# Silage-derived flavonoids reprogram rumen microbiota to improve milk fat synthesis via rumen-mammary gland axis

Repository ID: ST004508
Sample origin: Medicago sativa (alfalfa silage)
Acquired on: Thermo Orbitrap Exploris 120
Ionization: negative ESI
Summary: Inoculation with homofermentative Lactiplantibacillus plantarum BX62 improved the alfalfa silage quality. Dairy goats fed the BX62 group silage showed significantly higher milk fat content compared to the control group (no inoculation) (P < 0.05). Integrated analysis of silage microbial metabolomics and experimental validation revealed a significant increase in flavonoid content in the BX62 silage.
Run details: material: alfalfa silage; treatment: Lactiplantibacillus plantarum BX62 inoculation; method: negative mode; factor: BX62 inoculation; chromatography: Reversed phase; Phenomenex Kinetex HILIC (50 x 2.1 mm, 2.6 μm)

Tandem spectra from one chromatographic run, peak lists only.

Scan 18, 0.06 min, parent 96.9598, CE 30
78.9588 : 6, 96.9598 : 100

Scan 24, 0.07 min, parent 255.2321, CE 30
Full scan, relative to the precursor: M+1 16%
194.9270 : 1, 255.2320 : 100

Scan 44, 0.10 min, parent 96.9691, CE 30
78.9588 : 100

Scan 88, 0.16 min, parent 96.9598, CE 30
78.9588 : 6, 96.9598 : 100

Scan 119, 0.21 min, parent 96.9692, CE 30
78.9588 : 100

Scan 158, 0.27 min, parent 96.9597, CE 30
78.9588 : 6, 96.9598 : 100

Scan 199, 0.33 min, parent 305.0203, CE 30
59.0136 : 14, 61.9881 : 100, 159.0145 : 8, 160.0159 : 17, 161.0116 : 43,
161.9889 : 40, 162.0143 : 7, 162.9917 : 10, 163.9860 : 6, 202.0266 : 5,
203.0225 : 11, 204.0019 : 9, 204.0291 : 3

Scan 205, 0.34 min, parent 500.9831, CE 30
59.0136 : 9, 174.9918 : 4, 201.0248 : 33, 202.0262 : 3, 217.0022 : 100,
218.0055 : 3, 359.0132 : 49, 360.0150 : 6

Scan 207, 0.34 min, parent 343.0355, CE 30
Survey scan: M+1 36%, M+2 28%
59.0136 : 23, 157.0350 : 4, 201.0246 : 100, 202.0263 : 10

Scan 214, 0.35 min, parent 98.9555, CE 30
41.0032 : 1, 55.0188 : 1, 71.0136 : 2, 98.9558 : 100

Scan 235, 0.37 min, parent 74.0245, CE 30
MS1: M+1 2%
72.9929 : 1, 73.0293 : 1, 74.0245 : 100

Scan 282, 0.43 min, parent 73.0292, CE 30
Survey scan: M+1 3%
72.9932 : 1, 73.0292 : 100

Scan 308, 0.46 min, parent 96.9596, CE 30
78.9588 : 5, 96.9598 : 100

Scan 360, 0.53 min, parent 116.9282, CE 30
73.0292 : 100, 99.0084 : 11

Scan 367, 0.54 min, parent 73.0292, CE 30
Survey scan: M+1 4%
72.9931 : 1, 73.0292 : 100

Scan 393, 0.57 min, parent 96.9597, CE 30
78.9588 : 6, 96.9597 : 100

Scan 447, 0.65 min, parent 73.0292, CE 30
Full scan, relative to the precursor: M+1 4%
44.9981 : 1, 73.0293 : 100

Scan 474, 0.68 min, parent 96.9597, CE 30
69.0345 : 1, 78.9588 : 6, 96.9598 : 100

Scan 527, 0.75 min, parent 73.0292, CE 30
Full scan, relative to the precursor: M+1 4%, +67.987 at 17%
44.9981 : 2, 73.0292 : 100

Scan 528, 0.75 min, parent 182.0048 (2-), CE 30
72.9929 : 7, 79.9571 : 45, 95.9519 : 100, 96.9597 : 21, 108.0213 : 47,
109.0298 : 10, 119.0499 : 16, 121.0291 : 6, 135.0447 : 29, 136.0483 : 4,
137.0239 : 5, 138.0555 : 17, 152.0110 : 93, 153.0177 : 15, 163.0395 : 46,
164.0432 : 7, 166.0264 : 5, 182.0049 : 59

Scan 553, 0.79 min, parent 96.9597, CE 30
69.0344 : 2, 78.9588 : 6, 96.9597 : 100

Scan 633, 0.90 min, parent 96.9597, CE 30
69.0344 : 2, 78.9588 : 5, 96.9598 : 100

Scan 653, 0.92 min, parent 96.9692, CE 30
69.0344 : 30, 78.9588 : 100

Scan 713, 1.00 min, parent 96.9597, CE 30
69.0344 : 2, 78.9588 : 5, 96.9598 : 100

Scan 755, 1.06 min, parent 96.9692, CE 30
69.0344 : 32, 78.9588 : 100

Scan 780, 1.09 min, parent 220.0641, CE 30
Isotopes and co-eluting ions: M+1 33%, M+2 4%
56.0504 : 2, 59.0137 : 9, 71.0136 : 13, 73.0291 : 2, 74.0244 : 2,
120.0453 : 3, 128.0713 : 27, 129.0551 : 3, 132.0457 : 6, 135.0299 : 2,
144.0455 : 3, 148.0434 : 7, 157.0761 : 7, 158.0615 : 2, 172.0610 : 25,
175.0874 : 2, 176.0736 : 12, 220.0636 : 100

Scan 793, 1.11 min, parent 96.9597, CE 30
69.0344 : 2, 78.9588 : 6, 96.9598 : 100

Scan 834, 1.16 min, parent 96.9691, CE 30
69.0344 : 42, 78.9588 : 100

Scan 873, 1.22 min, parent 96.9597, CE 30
69.0344 : 2, 78.9588 : 6, 96.9598 : 100

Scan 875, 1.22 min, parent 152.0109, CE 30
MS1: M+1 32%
108.0213 : 26, 109.0290 : 100, 152.0110 : 12
